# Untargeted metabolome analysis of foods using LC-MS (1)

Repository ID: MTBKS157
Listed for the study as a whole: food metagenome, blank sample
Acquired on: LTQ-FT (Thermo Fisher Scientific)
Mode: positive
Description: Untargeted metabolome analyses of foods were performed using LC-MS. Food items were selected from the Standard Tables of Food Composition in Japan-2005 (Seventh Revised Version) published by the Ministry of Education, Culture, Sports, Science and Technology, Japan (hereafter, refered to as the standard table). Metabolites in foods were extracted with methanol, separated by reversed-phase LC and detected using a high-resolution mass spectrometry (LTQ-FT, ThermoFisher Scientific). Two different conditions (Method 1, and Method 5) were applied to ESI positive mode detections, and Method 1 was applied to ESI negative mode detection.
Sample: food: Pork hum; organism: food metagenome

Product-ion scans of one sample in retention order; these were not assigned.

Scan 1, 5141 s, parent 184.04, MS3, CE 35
{59.93: 11; 85.95: 100; 124.86: 49; 166.27: 5}

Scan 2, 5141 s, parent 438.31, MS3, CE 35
{135.41: 3; 394.55: 100; 395.35: 13; 420.46: 6}

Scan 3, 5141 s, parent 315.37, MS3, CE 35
{100.95: 17; 106.99: 100; 109.71: 33; 111.95: 25; 159.09: 23; 239.19: 62; 241.30: 95; 258.20: 41}

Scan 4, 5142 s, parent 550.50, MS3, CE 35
{181.19: 9; 193.10: 6; 237.15: 3; 468.30: 9; 491.36: 100; 501.96: 3}

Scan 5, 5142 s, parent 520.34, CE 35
{184.03: 97; 484.40: 5; 502.44: 100}

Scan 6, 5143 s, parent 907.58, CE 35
{313.16: 10; 314.36: 16; 362.51: 7; 426.28: 4; 436.35: 43; 437.26: 15; 452.66: 19; 454.24: 90; 455.31: 100; 548.43: 8; 712.84: 12; 890.49: 15}

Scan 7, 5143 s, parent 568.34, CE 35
{183.95: 11; 454.20: 3; 550.51: 100}

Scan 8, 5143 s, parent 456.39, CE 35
{241.28: 8; 255.17: 8; 256.17: 14; 269.23: 14; 270.14: 12; 276.31: 17; 283.20: 13; 284.23: 16; 294.28: 30; 298.26: 22; 311.21: 10; 312.29: 19; 313.38: 10; 315.40: 27; 325.15: 8; 326.40: 18; 340.29: 20; 395.63: 18; 396.36: 33; 397.33: 9; 436.40: 11; 438.29: 100}

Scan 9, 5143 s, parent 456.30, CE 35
{149.20: 8; 256.29: 7; 269.09: 8; 270.25: 13; 276.35: 19; 283.45: 10; 284.21: 7; 294.33: 31; 297.13: 15; 298.14: 20; 311.13: 9; 312.22: 21; 313.51: 10; 314.39: 31; 315.37: 19; 326.21: 25; 340.30: 9; 354.35: 9; 395.06: 9; 396.36: 31; 437.17: 100; 438.19: 49}

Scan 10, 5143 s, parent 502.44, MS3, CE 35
{443.27: 100}

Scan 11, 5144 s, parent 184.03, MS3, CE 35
{85.97: 57; 125.00: 100; 166.10: 19}

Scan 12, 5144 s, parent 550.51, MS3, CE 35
{185.13: 3; 368.43: 3; 488.28: 3; 491.26: 100}

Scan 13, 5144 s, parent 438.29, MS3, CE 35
{170.22: 20; 340.34: 12; 394.28: 11; 395.21: 100}

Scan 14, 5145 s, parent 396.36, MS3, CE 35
{152.75: 11; 195.20: 22; 269.22: 17; 270.17: 18; 276.45: 28; 284.30: 6; 293.87: 61; 325.26: 100; 326.45: 16; 354.47: 79}

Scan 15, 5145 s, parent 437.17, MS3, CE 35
{394.01: 100}

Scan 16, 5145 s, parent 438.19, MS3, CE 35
{168.92: 9; 268.24: 100; 282.53: 26; 393.67: 79; 394.28: 54; 394.98: 9; 419.50: 23}

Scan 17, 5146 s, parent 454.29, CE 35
{269.23: 5; 275.37: 7; 283.19: 5; 293.36: 7; 297.34: 4; 311.25: 5; 313.34: 37; 325.16: 3; 393.12: 7; 395.33: 9; 436.26: 100}

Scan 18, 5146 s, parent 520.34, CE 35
{184.03: 89; 502.41: 100}

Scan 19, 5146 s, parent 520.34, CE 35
{183.97: 100; 184.93: 9; 502.42: 76; 503.41: 82}

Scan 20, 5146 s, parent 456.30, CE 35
{241.09: 19; 256.22: 20; 270.18: 10; 276.27: 13; 283.14: 9; 284.20: 14; 293.29: 13; 294.35: 23; 297.27: 12; 298.28: 22; 311.47: 8; 312.31: 21; 313.32: 10; 314.29: 48; 315.32: 19; 326.25: 24; 340.32: 8; 395.62: 12; 396.34: 30; 436.40: 10; 437.20: 100; 438.32: 47}

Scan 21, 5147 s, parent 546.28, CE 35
{184.10: 3; 242.12: 3; 269.28: 8; 285.12: 4; 287.27: 8; 361.46: 28; 441.32: 25; 528.09: 100}

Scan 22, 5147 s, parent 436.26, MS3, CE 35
{282.33: 13; 322.42: 6; 393.26: 100; 418.16: 22}

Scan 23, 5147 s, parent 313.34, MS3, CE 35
{95.11: 21; 96.95: 21; 98.75: 3; 108.95: 47; 113.35: 5; 123.19: 4; 125.02: 8; 126.37: 5; 136.94: 23; 139.02: 16; 151.15: 15; 239.21: 43; 257.15: 100}

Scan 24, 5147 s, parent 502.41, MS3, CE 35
{263.41: 5; 289.14: 4; 443.35: 100}

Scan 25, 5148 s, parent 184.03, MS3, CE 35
{59.91: 5; 70.89: 13; 85.93: 100; 104.01: 3; 124.93: 28; 165.97: 11}

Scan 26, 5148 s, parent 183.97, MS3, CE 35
{85.87: 100; 124.82: 6}

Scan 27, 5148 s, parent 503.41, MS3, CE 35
{181.14: 4; 244.41: 6; 252.26: 3; 443.25: 4; 444.36: 100}

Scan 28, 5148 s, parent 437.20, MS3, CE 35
{174.96: 21; 393.54: 100; 394.32: 82; 419.44: 12; 435.57: 7}

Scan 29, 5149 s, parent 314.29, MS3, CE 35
{104.79: 37; 137.88: 100; 152.07: 34}

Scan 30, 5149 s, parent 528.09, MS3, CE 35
{171.23: 7; 185.30: 4; 196.19: 5; 259.39: 8; 269.25: 23; 287.38: 31; 291.26: 4; 374.89: 4; 430.83: 5; 441.34: 100; 484.32: 3}
